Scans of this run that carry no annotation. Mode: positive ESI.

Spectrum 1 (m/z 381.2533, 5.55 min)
m=379.702 h=35
m=379.247 h=55
m=379.207 h=100
m=363.117 h=48
m=361.226 h=65
m=361.174 h=49
m=354.975 h=71
m=345.196 h=43
m=342.881 h=23
m=334.166 h=49
m=331.232 h=77
m=327.227 h=63
m=315.199 h=46
m=301.890 h=60
m=297.164 h=43
m=291.167 h=38
m=263.056 h=62
m=261.191 h=72
m=233.143 h=57
m=217.115 h=68
m=205.126 h=86
m=177.168 h=28
m=133.035 h=62
m=124.973 h=83
m=111.077 h=63

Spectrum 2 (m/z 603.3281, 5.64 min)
m=601.368 h=23
m=601.308 h=26
m=586.315 h=25
m=585.320 h=58
m=568.312 h=38
m=567.308 h=62
m=533.341 h=18
m=452.801 h=21
m=444.240 h=18
m=427.211 h=16
m=425.251 h=16
m=416.235 h=43
m=415.232 h=100
m=397.225 h=47
m=395.309 h=18
m=365.130 h=17
m=355.211 h=15
m=338.377 h=16
m=335.141 h=19
m=271.225 h=17
m=245.127 h=16
m=228.129 h=16
m=227.127 h=71
m=221.009 h=18
m=199.161 h=18
m=163.113 h=16
m=135.072 h=16
m=125.090 h=18

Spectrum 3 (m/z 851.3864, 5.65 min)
m=809.983 h=10
m=808.007 h=9
m=807.809 h=9
m=753.312 h=11
m=679.557 h=13
m=677.308 h=11
m=654.234 h=10
m=591.314 h=10
m=557.290 h=10
m=552.746 h=12
m=457.301 h=12
m=441.196 h=10
m=437.811 h=12
m=437.187 h=100
m=433.245 h=9
m=427.824 h=11
m=419.275 h=9
m=396.082 h=10
m=387.176 h=10
m=359.191 h=10
m=347.143 h=10
m=301.099 h=11
m=251.055 h=11
m=247.051 h=12
m=166.119 h=10
m=148.116 h=12
m=96.087 h=10
m=85.951 h=15

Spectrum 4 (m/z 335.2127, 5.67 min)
m=333.318 h=53
m=333.235 h=47
m=333.206 h=85
m=333.166 h=32
m=325.128 h=49
m=319.180 h=59
m=317.217 h=58
m=302.209 h=47
m=292.820 h=64
m=289.153 h=58
m=264.955 h=85
m=263.089 h=44
m=256.866 h=53
m=254.295 h=68
m=254.238 h=49
m=251.109 h=70
m=246.088 h=97
m=227.054 h=80
m=217.065 h=73
m=213.093 h=59
m=207.081 h=46
m=198.956 h=95
m=187.956 h=100
m=182.106 h=71
m=174.968 h=47
m=135.058 h=85
m=95.953 h=78
m=95.927 h=47

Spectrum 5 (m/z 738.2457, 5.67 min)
m=738.245 h=100
m=736.402 h=68
m=673.336 h=61
m=578.333 h=68
m=572.227 h=59
m=535.329 h=69
m=533.310 h=59
m=515.160 h=61
m=497.226 h=79
m=482.260 h=83
m=479.279 h=56
m=412.186 h=58
m=399.230 h=63
m=395.251 h=61
m=383.181 h=56
m=323.891 h=54
m=312.178 h=66
m=309.095 h=62
m=285.133 h=54
m=285.092 h=72
m=267.091 h=56
m=241.121 h=80
m=219.135 h=59
m=175.095 h=58
m=166.093 h=97
m=145.027 h=65
m=137.058 h=73
m=125.095 h=66

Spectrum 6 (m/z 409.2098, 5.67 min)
m=407.290 h=67
m=407.246 h=100
m=407.202 h=99
m=394.227 h=55
m=392.277 h=53
m=373.272 h=49
m=373.191 h=54
m=357.292 h=57
m=348.194 h=43
m=331.211 h=63
m=326.238 h=58
m=317.933 h=83
m=314.832 h=63
m=313.206 h=50
m=313.118 h=54
m=309.158 h=61
m=273.185 h=78
m=263.108 h=63
m=259.079 h=49
m=257.150 h=49
m=253.950 h=47
m=250.114 h=79
m=241.758 h=79
m=237.117 h=57
m=236.171 h=63
m=212.858 h=64
m=207.095 h=51
m=178.067 h=70

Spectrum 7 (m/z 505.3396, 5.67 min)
m=503.305 h=97
m=487.339 h=68
m=484.255 h=90
m=477.311 h=61
m=469.335 h=69
m=447.695 h=66
m=445.504 h=75
m=423.238 h=90
m=409.213 h=63
m=399.281 h=64
m=381.667 h=68
m=369.216 h=75
m=363.257 h=69
m=335.167 h=75
m=328.211 h=69
m=309.207 h=100
m=304.153 h=63
m=303.165 h=93
m=293.174 h=66
m=263.076 h=88
m=259.171 h=61
m=244.097 h=69
m=223.109 h=85
m=199.147 h=66
m=198.098 h=80
m=130.079 h=92
m=125.093 h=81
m=105.069 h=73

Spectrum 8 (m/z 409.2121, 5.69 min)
m=407.239 h=100
m=406.701 h=38
m=406.384 h=33
m=406.232 h=35
m=399.966 h=28
m=390.230 h=32
m=369.188 h=35
m=363.193 h=42
m=358.267 h=45
m=356.225 h=29
m=338.173 h=29
m=323.172 h=35
m=321.207 h=46
m=319.134 h=41
m=317.217 h=35
m=315.136 h=43
m=313.146 h=43
m=307.184 h=32
m=269.722 h=28
m=262.154 h=27
m=253.985 h=27
m=243.044 h=31
m=239.200 h=29
m=215.056 h=34
m=209.082 h=36
m=153.069 h=37
m=152.047 h=26
m=115.082 h=34

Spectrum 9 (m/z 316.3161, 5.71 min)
m=316.320 h=100
m=300.278 h=12
m=299.272 h=11
m=291.758 h=17
m=286.166 h=16
m=279.225 h=10
m=277.107 h=9
m=275.153 h=12
m=244.032 h=11
m=243.175 h=10
m=233.110 h=11
m=181.156 h=12
m=162.897 h=16
m=156.111 h=15
m=150.138 h=15
m=150.070 h=17
m=149.055 h=12
m=136.943 h=4
m=125.096 h=16
m=119.098 h=20
m=91.059 h=9

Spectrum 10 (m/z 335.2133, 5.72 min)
m=333.290 h=58
m=333.204 h=100
m=333.152 h=58
m=332.314 h=70
m=318.171 h=50
m=311.929 h=52
m=308.165 h=70
m=304.810 h=77
m=301.224 h=66
m=283.244 h=64
m=266.197 h=50
m=263.093 h=58
m=245.153 h=42
m=240.204 h=42
m=233.104 h=92
m=206.154 h=42
m=191.099 h=62
m=178.155 h=41
m=171.031 h=69
m=109.027 h=67
m=96.116 h=41

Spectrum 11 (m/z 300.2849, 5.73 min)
m=298.315 h=9
m=298.236 h=13
m=284.280 h=16
m=284.169 h=15
m=283.285 h=13
m=282.276 h=100
m=281.862 h=13
m=281.211 h=7
m=281.127 h=6
m=263.234 h=8
m=263.206 h=16
m=254.251 h=12
m=253.284 h=11
m=252.267 h=18
m=244.997 h=4
m=243.116 h=14
m=242.009 h=10
m=241.084 h=10
m=221.217 h=13
m=185.116 h=11
m=181.108 h=10
m=173.078 h=11
m=139.111 h=11
m=132.992 h=11
m=127.041 h=10
m=123.044 h=13
m=95.085 h=13

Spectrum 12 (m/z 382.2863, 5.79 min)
m=380.272 h=68
m=363.250 h=98
m=352.437 h=85
m=351.253 h=89
m=343.818 h=57
m=343.250 h=66
m=343.135 h=81
m=333.166 h=72
m=323.111 h=68
m=294.013 h=55
m=291.194 h=72
m=285.113 h=74
m=283.877 h=79
m=279.122 h=62
m=262.289 h=68
m=262.073 h=70
m=258.038 h=79
m=242.164 h=68
m=241.112 h=60
m=193.127 h=70
m=182.058 h=92
m=143.900 h=68
m=141.857 h=74
m=132.096 h=81
m=131.082 h=87
m=124.086 h=79
m=106.992 h=87
m=91.057 h=100

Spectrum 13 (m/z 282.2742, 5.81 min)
m=266.282 h=52
m=266.217 h=49
m=266.012 h=30
m=263.900 h=43
m=257.154 h=52
m=253.002 h=64
m=252.273 h=100
m=251.204 h=88
m=238.289 h=39
m=181.162 h=59
m=181.121 h=45
m=179.182 h=45
m=169.118 h=62
m=141.895 h=51
m=133.088 h=67
m=129.100 h=38
m=123.115 h=39
m=121.105 h=77
m=118.981 h=67
m=116.973 h=77

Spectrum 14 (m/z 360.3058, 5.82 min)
m=360.308 h=100
m=358.158 h=23
m=357.699 h=13
m=345.314 h=22
m=345.273 h=17
m=344.257 h=23
m=344.113 h=11
m=343.711 h=14
m=343.251 h=42
m=342.063 h=20
m=341.181 h=13
m=327.800 h=33
m=325.203 h=30
m=311.743 h=11
m=293.791 h=25
m=284.340 h=21
m=255.232 h=21
m=205.121 h=34
m=201.161 h=33
m=164.109 h=21
m=156.116 h=21
m=127.116 h=28
m=126.099 h=24

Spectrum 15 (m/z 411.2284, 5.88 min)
m=409.262 h=30
m=409.196 h=100
m=383.185 h=39
m=376.297 h=39
m=375.251 h=31
m=358.139 h=46
m=353.181 h=29
m=352.213 h=32
m=343.128 h=27
m=337.211 h=53
m=335.222 h=32
m=325.326 h=29
m=300.709 h=27
m=299.258 h=46
m=286.166 h=30
m=282.273 h=37
m=279.238 h=31
m=275.011 h=32
m=273.254 h=40
m=267.114 h=27
m=247.248 h=31
m=236.875 h=42
m=210.137 h=46
m=197.027 h=29
m=119.079 h=30
m=114.014 h=35
m=105.881 h=51
m=101.023 h=42

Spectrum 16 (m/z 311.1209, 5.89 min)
m=309.211 h=47
m=309.149 h=68
m=295.231 h=71
m=293.213 h=53
m=291.164 h=60
m=277.220 h=46
m=275.197 h=49
m=265.130 h=51
m=233.128 h=25
m=160.944 h=44
m=149.057 h=51
m=142.939 h=100
m=132.167 h=73
m=119.085 h=63
m=105.036 h=54
m=101.067 h=37

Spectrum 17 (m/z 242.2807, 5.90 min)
m=240.278 h=49
m=238.787 h=13
m=225.188 h=100
m=208.033 h=51
m=201.186 h=49
m=197.183 h=24
m=182.200 h=63
m=133.097 h=59
m=109.870 h=23
m=95.087 h=51

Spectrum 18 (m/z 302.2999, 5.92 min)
m=300.290 h=8
m=286.307 h=10
m=285.300 h=35
m=284.295 h=100
m=284.239 h=9
m=283.197 h=8
m=283.103 h=9
m=282.176 h=7
m=271.805 h=7
m=266.286 h=19
m=261.120 h=8
m=255.268 h=7
m=254.305 h=6
m=254.283 h=14
m=253.192 h=6
m=240.268 h=7
m=223.113 h=14
m=220.138 h=6
m=191.179 h=8
m=181.964 h=7
m=157.137 h=6
m=151.145 h=7
m=143.068 h=8
m=142.084 h=9
m=125.093 h=10
m=109.101 h=14
m=100.102 h=10
m=97.099 h=10

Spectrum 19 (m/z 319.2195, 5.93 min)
m=317.327 h=84
m=317.199 h=45
m=301.214 h=45
m=300.178 h=40
m=299.162 h=100
m=283.066 h=46
m=281.154 h=45
m=273.001 h=17
m=272.962 h=45
m=253.249 h=43
m=246.232 h=32
m=236.844 h=49
m=210.893 h=48
m=207.070 h=70
m=98.961 h=48

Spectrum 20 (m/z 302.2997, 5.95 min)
m=302.303 h=61
m=300.282 h=23
m=289.021 h=6
m=287.818 h=6
m=285.295 h=24
m=284.297 h=100
m=266.324 h=12
m=266.290 h=15
m=258.999 h=12
m=254.282 h=15
m=246.235 h=18
m=246.092 h=12
m=240.260 h=15
m=233.156 h=10
m=225.282 h=13
m=215.237 h=8
m=212.211 h=6
m=209.194 h=10
m=199.983 h=16
m=174.001 h=11
m=151.150 h=17
m=143.097 h=14
m=126.132 h=23
m=123.113 h=15
m=117.053 h=18
m=95.093 h=12
m=92.893 h=21
m=85.868 h=16

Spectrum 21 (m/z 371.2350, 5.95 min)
m=369.429 h=41
m=369.368 h=40
m=369.318 h=44
m=369.240 h=45
m=369.165 h=33
m=355.073 h=44
m=351.291 h=43
m=350.359 h=36
m=347.047 h=35
m=333.206 h=43
m=308.305 h=44
m=306.222 h=44
m=294.228 h=52
m=265.159 h=38
m=258.275 h=36
m=256.232 h=48
m=255.229 h=100
m=253.176 h=35
m=252.246 h=35
m=227.144 h=34
m=197.035 h=42
m=182.993 h=36
m=145.104 h=46
m=137.099 h=62
m=132.103 h=50
m=127.113 h=44
m=119.042 h=53
m=99.892 h=34

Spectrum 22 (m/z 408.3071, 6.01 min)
m=406.276 h=50
m=397.768 h=71
m=393.303 h=43
m=392.309 h=55
m=387.161 h=55
m=377.355 h=59
m=373.278 h=93
m=371.168 h=62
m=362.219 h=100
m=353.204 h=59
m=343.131 h=38
m=324.727 h=71
m=324.278 h=79
m=308.043 h=57
m=297.211 h=70
m=286.203 h=77
m=277.147 h=43
m=252.161 h=93
m=251.292 h=68
m=250.148 h=64
m=249.148 h=80
m=226.110 h=64
m=217.124 h=80
m=193.121 h=95
m=163.151 h=73
m=150.007 h=73
m=141.864 h=73
m=130.964 h=52

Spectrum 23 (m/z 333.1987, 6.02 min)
m=333.201 h=100
m=331.222 h=15
m=331.189 h=17
m=331.153 h=19
m=316.208 h=19
m=315.189 h=17
m=314.165 h=12
m=309.354 h=19
m=291.171 h=16
m=279.146 h=27
m=269.242 h=23
m=265.866 h=27
m=248.163 h=24
m=245.967 h=25
m=227.180 h=20
m=221.152 h=22
m=211.979 h=21
m=189.156 h=22
m=179.110 h=29
m=150.068 h=24
m=149.063 h=32
m=128.098 h=25
m=123.080 h=24
m=119.087 h=20
m=94.928 h=23

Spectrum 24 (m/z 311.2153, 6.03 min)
m=309.205 h=31
m=309.173 h=30
m=309.135 h=45
m=307.094 h=24
m=296.297 h=35
m=294.214 h=38
m=293.345 h=23
m=293.210 h=100
m=285.079 h=27
m=278.129 h=20
m=276.204 h=23
m=275.203 h=36
m=257.186 h=24
m=257.112 h=32
m=255.169 h=21
m=254.851 h=20
m=237.157 h=21
m=235.166 h=20
m=222.085 h=21
m=215.149 h=23
m=197.072 h=19
m=178.097 h=25
m=171.107 h=19
m=145.097 h=20
m=133.102 h=22
m=121.063 h=27
m=111.023 h=22
m=106.977 h=20

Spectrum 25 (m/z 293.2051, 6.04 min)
m=293.209 h=100
m=291.198 h=73
m=291.158 h=34
m=287.291 h=32
m=282.177 h=35
m=275.200 h=27
m=266.935 h=37
m=266.285 h=31
m=265.052 h=12
m=259.204 h=32
m=257.198 h=30
m=203.872 h=38
m=195.143 h=25
m=153.133 h=33
m=139.123 h=29
m=137.090 h=34
m=91.053 h=23

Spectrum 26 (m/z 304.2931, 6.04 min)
m=300.844 h=74
m=284.291 h=56
m=279.698 h=84
m=271.228 h=51
m=264.198 h=35
m=259.996 h=51
m=245.193 h=91
m=244.801 h=53
m=238.904 h=68
m=238.222 h=12
m=212.235 h=100
m=208.131 h=63
m=201.045 h=54
m=121.103 h=54
m=91.051 h=82

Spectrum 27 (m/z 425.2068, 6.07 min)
m=423.668 h=30
m=423.267 h=100
m=423.227 h=46
m=423.195 h=48
m=419.410 h=12
m=406.312 h=49
m=403.153 h=44
m=370.206 h=32
m=357.146 h=46
m=343.135 h=70
m=300.323 h=50
m=291.170 h=56
m=283.180 h=28
m=245.073 h=44
m=217.086 h=43
m=208.944 h=39
m=196.109 h=48
m=191.140 h=35
m=174.130 h=57
m=159.122 h=55
m=126.092 h=67
m=105.035 h=41
m=98.984 h=40
m=91.057 h=34

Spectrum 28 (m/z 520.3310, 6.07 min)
m=518.398 h=38
m=518.304 h=68
m=517.389 h=42
m=517.337 h=35
m=517.298 h=42
m=490.322 h=40
m=485.236 h=40
m=453.314 h=41
m=453.085 h=35
m=433.985 h=46
m=429.267 h=43
m=393.239 h=38
m=356.912 h=50
m=342.178 h=41
m=337.240 h=37
m=333.166 h=39
m=287.177 h=41
m=276.167 h=39
m=275.199 h=40
m=270.151 h=51
m=267.156 h=39
m=191.945 h=47
m=184.074 h=100
m=170.880 h=40
m=149.089 h=41
m=138.881 h=38
m=104.106 h=36
m=98.986 h=39

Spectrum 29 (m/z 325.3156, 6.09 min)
m=325.318 h=100
m=323.333 h=12
m=323.290 h=8
m=308.288 h=10
m=285.261 h=9
m=281.303 h=14
m=281.283 h=10
m=261.191 h=9
m=255.856 h=9
m=247.082 h=8
m=223.095 h=8
m=216.813 h=7
m=210.189 h=10
m=209.189 h=8
m=197.161 h=8
m=183.155 h=8
m=182.162 h=7
m=181.170 h=9
m=173.094 h=13
m=167.144 h=7
m=159.202 h=8
m=153.144 h=12
m=141.128 h=9
m=141.103 h=18
m=111.098 h=8
m=103.053 h=7
m=98.084 h=9
m=97.079 h=8

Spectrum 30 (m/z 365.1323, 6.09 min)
m=365.136 h=100
m=363.265 h=7
m=363.204 h=7
m=363.140 h=6
m=362.723 h=7
m=360.940 h=9
m=356.702 h=12
m=351.168 h=9
m=349.201 h=8
m=343.301 h=9
m=343.211 h=11
m=341.030 h=9
m=340.350 h=7
m=300.026 h=7
m=297.209 h=6
m=285.920 h=7
m=285.210 h=9
m=275.041 h=10
m=267.166 h=10
m=245.227 h=7
m=244.100 h=7
m=243.116 h=8
m=240.149 h=10
m=187.152 h=13
m=165.069 h=9
m=155.053 h=8
m=143.989 h=9
m=138.998 h=10

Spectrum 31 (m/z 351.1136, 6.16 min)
m=351.118 h=100
m=349.243 h=15
m=349.189 h=13
m=342.228 h=15
m=335.239 h=11
m=333.209 h=19
m=331.198 h=13
m=331.152 h=14
m=330.186 h=12
m=319.219 h=16
m=313.180 h=16
m=311.068 h=13
m=305.212 h=19
m=299.168 h=12
m=290.142 h=13
m=279.198 h=15
m=267.178 h=14
m=257.242 h=15
m=247.173 h=13
m=243.007 h=15
m=238.114 h=15
m=235.956 h=14
m=215.844 h=11
m=215.204 h=13
m=206.125 h=14
m=204.070 h=10
m=193.124 h=14
m=135.109 h=14

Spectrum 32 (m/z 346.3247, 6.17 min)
m=344.338 h=55
m=344.312 h=22
m=329.333 h=87
m=328.320 h=65
m=315.340 h=36
m=311.247 h=51
m=310.312 h=69
m=307.264 h=49
m=305.188 h=65
m=300.184 h=40
m=299.888 h=55
m=287.166 h=62
m=281.204 h=56
m=278.178 h=55
m=277.067 h=67
m=248.034 h=80
m=235.208 h=58
m=221.119 h=60
m=218.116 h=84
m=208.219 h=60
m=207.215 h=49
m=173.114 h=100
m=163.072 h=60
m=160.107 h=49
m=141.125 h=85
m=138.103 h=69

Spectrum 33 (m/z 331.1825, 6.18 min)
m=329.351 h=15
m=329.235 h=7
m=329.196 h=26
m=317.901 h=6
m=314.181 h=65
m=313.180 h=100
m=311.240 h=24
m=295.277 h=28
m=295.172 h=24
m=293.238 h=15
m=285.139 h=18
m=271.201 h=16
m=266.895 h=22
m=263.121 h=19
m=262.733 h=16
m=257.211 h=20
m=238.200 h=17
m=232.830 h=19
m=182.788 h=22
m=169.996 h=10
m=153.994 h=12
m=151.113 h=27
m=148.919 h=14
m=147.876 h=18
m=117.056 h=26
m=106.094 h=9

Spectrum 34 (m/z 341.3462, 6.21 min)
m=339.259 h=76
m=339.215 h=100
m=339.125 h=19
m=336.849 h=25
m=325.257 h=19
m=323.265 h=33
m=323.161 h=28
m=322.238 h=29
m=302.375 h=43
m=300.085 h=26
m=296.291 h=66
m=281.231 h=39
m=275.146 h=29
m=217.990 h=16
m=163.202 h=15
m=163.076 h=49
m=161.134 h=28
m=151.953 h=33
m=151.057 h=20
m=125.093 h=24
m=105.047 h=41
m=105.033 h=29
m=92.953 h=13

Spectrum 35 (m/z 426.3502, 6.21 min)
m=426.356 h=100
m=409.181 h=10
m=406.388 h=10
m=388.161 h=12
m=369.150 h=10
m=358.150 h=13
m=357.141 h=25
m=351.142 h=13
m=344.183 h=10
m=342.086 h=11
m=339.129 h=12
m=317.001 h=11
m=309.120 h=9
m=308.263 h=10
m=307.259 h=14
m=306.177 h=11
m=298.147 h=12
m=290.278 h=12
m=285.009 h=11
m=284.065 h=16
m=277.137 h=10
m=252.180 h=10
m=251.179 h=17
m=245.174 h=11
m=199.128 h=10
m=163.055 h=14
m=161.096 h=12
m=121.103 h=11

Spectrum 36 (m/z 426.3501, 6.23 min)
m=426.355 h=100
m=424.369 h=7
m=423.189 h=7
m=410.174 h=11
m=409.375 h=6
m=409.270 h=8
m=400.918 h=7
m=392.163 h=9
m=387.146 h=7
m=375.170 h=13
m=369.211 h=8
m=368.298 h=8
m=357.150 h=12
m=355.264 h=11
m=354.218 h=8
m=351.131 h=7
m=327.228 h=7
m=311.167 h=9
m=310.241 h=8
m=308.298 h=7
m=307.260 h=17
m=301.179 h=10
m=265.117 h=7
m=235.071 h=8
m=218.078 h=10
m=185.102 h=7
m=113.071 h=9
m=97.063 h=11

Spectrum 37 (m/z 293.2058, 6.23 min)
m=291.193 h=100
m=277.217 h=31
m=274.219 h=49
m=251.065 h=33
m=248.204 h=46
m=237.767 h=12
m=223.083 h=29
m=217.118 h=43
m=214.236 h=29
m=162.126 h=31
m=162.103 h=36
m=151.079 h=52
m=137.095 h=14
m=119.011 h=19
m=110.054 h=31
m=105.069 h=35

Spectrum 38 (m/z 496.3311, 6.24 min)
m=494.342 h=38
m=480.351 h=36
m=479.301 h=33
m=478.400 h=32
m=478.334 h=34
m=477.290 h=36
m=471.114 h=46
m=455.117 h=32
m=396.134 h=43
m=382.161 h=36
m=372.200 h=42
m=312.196 h=47
m=285.140 h=30
m=261.114 h=30
m=236.148 h=84
m=205.164 h=33
m=205.033 h=39
m=195.107 h=31
m=184.074 h=100
m=178.974 h=42
m=168.061 h=30
m=163.151 h=38
m=159.117 h=48
m=151.106 h=34
m=131.082 h=32
m=124.997 h=42
m=124.051 h=41
m=104.109 h=89

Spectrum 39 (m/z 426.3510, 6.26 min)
m=424.271 h=52
m=407.324 h=55
m=405.674 h=69
m=405.201 h=75
m=389.279 h=57
m=372.911 h=67
m=362.242 h=73
m=358.145 h=73
m=357.145 h=52
m=356.901 h=55
m=317.288 h=73
m=312.291 h=70
m=308.308 h=78
m=308.268 h=100
m=307.261 h=61
m=283.184 h=72
m=261.329 h=51
m=249.302 h=70
m=219.182 h=67
m=219.135 h=51
m=190.137 h=57
m=159.132 h=54
m=149.096 h=55
m=135.112 h=76
m=123.047 h=85
m=103.059 h=64
m=100.965 h=51
m=90.975 h=57

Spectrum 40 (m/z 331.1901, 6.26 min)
m=331.195 h=50
m=329.211 h=14
m=329.175 h=15
m=315.246 h=20
m=315.197 h=29
m=314.260 h=16
m=314.186 h=19
m=313.326 h=8
m=313.256 h=6
m=313.183 h=58
m=312.770 h=26
m=312.281 h=24
m=299.103 h=16
m=295.164 h=15
m=289.150 h=18
m=287.852 h=29
m=285.308 h=24
m=254.225 h=40
m=253.217 h=100
m=250.196 h=22
m=215.102 h=18
m=203.179 h=21
m=149.060 h=31
m=129.003 h=26
m=123.104 h=37
m=79.026 h=25

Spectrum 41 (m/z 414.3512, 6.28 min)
m=412.354 h=37
m=412.207 h=33
m=411.328 h=24
m=399.246 h=29
m=390.686 h=25
m=379.295 h=35
m=372.169 h=34
m=371.152 h=34
m=369.188 h=37
m=361.189 h=45
m=357.141 h=60
m=351.280 h=28
m=343.128 h=24
m=340.262 h=31
m=307.191 h=31
m=296.263 h=61
m=295.264 h=100
m=280.191 h=34
m=265.240 h=31
m=263.205 h=30
m=254.140 h=23
m=241.050 h=29
m=212.890 h=34
m=202.762 h=32
m=177.107 h=36
m=143.066 h=34
m=132.114 h=32
m=119.089 h=41

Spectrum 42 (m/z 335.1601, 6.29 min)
m=335.160 h=25
m=333.322 h=26
m=333.238 h=27
m=333.204 h=31
m=319.255 h=28
m=316.314 h=22
m=315.147 h=27
m=293.222 h=19
m=291.194 h=29
m=284.246 h=12
m=254.223 h=27
m=253.210 h=100
m=231.166 h=24
m=219.138 h=28
m=195.123 h=28
m=155.001 h=27
m=136.111 h=28
m=134.082 h=33

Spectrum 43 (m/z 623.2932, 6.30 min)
m=621.427 h=100
m=621.319 h=42
m=620.542 h=28
m=620.358 h=38
m=619.347 h=29
m=608.459 h=41
m=607.366 h=33
m=573.333 h=34
m=543.683 h=36
m=536.265 h=36
m=528.870 h=28
m=497.106 h=27
m=463.228 h=33
m=450.251 h=51
m=400.010 h=33
m=374.688 h=36
m=338.257 h=32
m=338.158 h=51
m=337.101 h=34
m=328.312 h=32
m=321.392 h=37
m=319.899 h=50
m=319.234 h=34
m=313.203 h=42
m=313.175 h=37
m=207.124 h=32
m=180.100 h=36
m=175.074 h=39

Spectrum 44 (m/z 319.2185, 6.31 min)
m=319.217 h=100
m=317.281 h=17
m=317.199 h=31
m=304.021 h=10
m=303.224 h=15
m=303.192 h=15
m=303.154 h=17
m=301.212 h=21
m=300.195 h=19
m=284.293 h=17
m=279.189 h=30
m=277.170 h=26
m=275.173 h=16
m=273.194 h=22
m=254.016 h=21
m=253.211 h=27
m=245.212 h=14
m=237.151 h=28
m=198.157 h=18
m=185.075 h=17
m=185.045 h=11
m=149.092 h=21
m=105.067 h=22

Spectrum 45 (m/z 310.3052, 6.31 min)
m=310.308 h=100
m=308.203 h=42
m=297.323 h=36
m=293.290 h=68
m=293.219 h=35
m=292.295 h=35
m=292.200 h=41
m=291.174 h=28
m=280.303 h=61
m=275.140 h=44
m=273.175 h=40
m=269.984 h=27
m=236.967 h=47
m=213.794 h=7
m=211.168 h=34
m=191.140 h=42
m=172.124 h=44
m=137.008 h=47
m=121.079 h=27
m=118.868 h=55
m=105.067 h=49

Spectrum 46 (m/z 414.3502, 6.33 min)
m=412.341 h=74
m=412.333 h=54
m=409.894 h=56
m=399.226 h=68
m=396.284 h=57
m=395.287 h=54
m=373.110 h=56
m=364.157 h=68
m=312.344 h=50
m=310.332 h=53
m=304.153 h=62
m=297.271 h=62
m=296.273 h=62
m=295.263 h=100
m=294.092 h=60
m=293.089 h=59
m=281.245 h=78
m=267.078 h=63
m=230.148 h=57
m=220.965 h=50
m=219.220 h=76
m=149.128 h=75
m=143.068 h=75
m=123.042 h=66
m=121.028 h=71
m=117.074 h=62
m=105.065 h=71
m=99.058 h=94

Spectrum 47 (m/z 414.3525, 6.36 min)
m=414.354 h=100
m=412.303 h=10
m=398.276 h=10
m=396.241 h=9
m=376.169 h=9
m=374.238 h=15
m=373.183 h=12
m=362.060 h=14
m=331.109 h=11
m=321.253 h=14
m=310.279 h=14
m=295.259 h=32
m=295.219 h=9
m=292.837 h=12
m=286.209 h=12
m=284.233 h=11
m=281.244 h=12
m=261.194 h=13
m=261.033 h=12
m=249.167 h=12
m=242.148 h=14
m=228.156 h=17
m=227.204 h=17
m=223.044 h=10
m=173.130 h=13
m=131.043 h=13
m=125.088 h=10
m=114.055 h=15

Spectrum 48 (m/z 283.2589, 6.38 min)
m=283.261 h=100
m=281.171 h=23
m=281.107 h=16
m=281.010 h=13
m=268.237 h=14
m=267.192 h=24
m=257.150 h=18
m=251.213 h=27
m=243.233 h=21
m=212.857 h=24
m=194.162 h=19
m=191.176 h=30
m=122.055 h=27

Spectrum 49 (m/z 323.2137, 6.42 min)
m=321.241 h=54
m=321.160 h=57
m=309.368 h=67
m=285.277 h=57
m=283.197 h=57
m=279.232 h=59
m=263.163 h=52
m=245.230 h=85
m=233.183 h=100
m=212.109 h=100
m=204.993 h=26
m=177.126 h=96
m=177.057 h=61
m=166.078 h=46
m=135.116 h=87
m=125.140 h=87
m=117.054 h=89
m=102.900 h=65
m=95.083 h=74

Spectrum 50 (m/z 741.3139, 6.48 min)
m=739.284 h=4
m=708.913 h=4
m=703.414 h=3
m=650.225 h=4
m=570.244 h=4
m=542.213 h=4
m=503.144 h=6
m=484.364 h=4
m=483.344 h=4
m=415.234 h=3
m=401.180 h=8
m=400.185 h=22
m=399.329 h=4
m=399.177 h=100
m=366.142 h=4
m=365.136 h=13
m=347.170 h=4
m=338.198 h=4
m=320.227 h=5
m=319.219 h=9
m=302.181 h=3
m=301.044 h=4
m=284.223 h=4
m=278.142 h=4
m=241.140 h=4
m=237.132 h=4
m=170.075 h=4
m=142.937 h=14

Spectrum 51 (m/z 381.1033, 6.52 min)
m=381.108 h=100
m=379.286 h=17
m=379.229 h=20
m=379.202 h=24
m=379.167 h=16
m=379.138 h=18
m=378.222 h=15
m=357.184 h=13
m=356.206 h=11
m=295.267 h=15
m=294.157 h=27
m=247.737 h=11
m=245.184 h=14
m=171.112 h=12
m=133.107 h=19

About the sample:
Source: Homo sapiens
Mass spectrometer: maXis
Method: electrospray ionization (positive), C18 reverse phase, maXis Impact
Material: skin swab
Extract: ethanol-water (1:1)
Clinical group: healthy
Data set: 3D molecular analysis of skin surface -man -Woman. MS/MS Data
Repository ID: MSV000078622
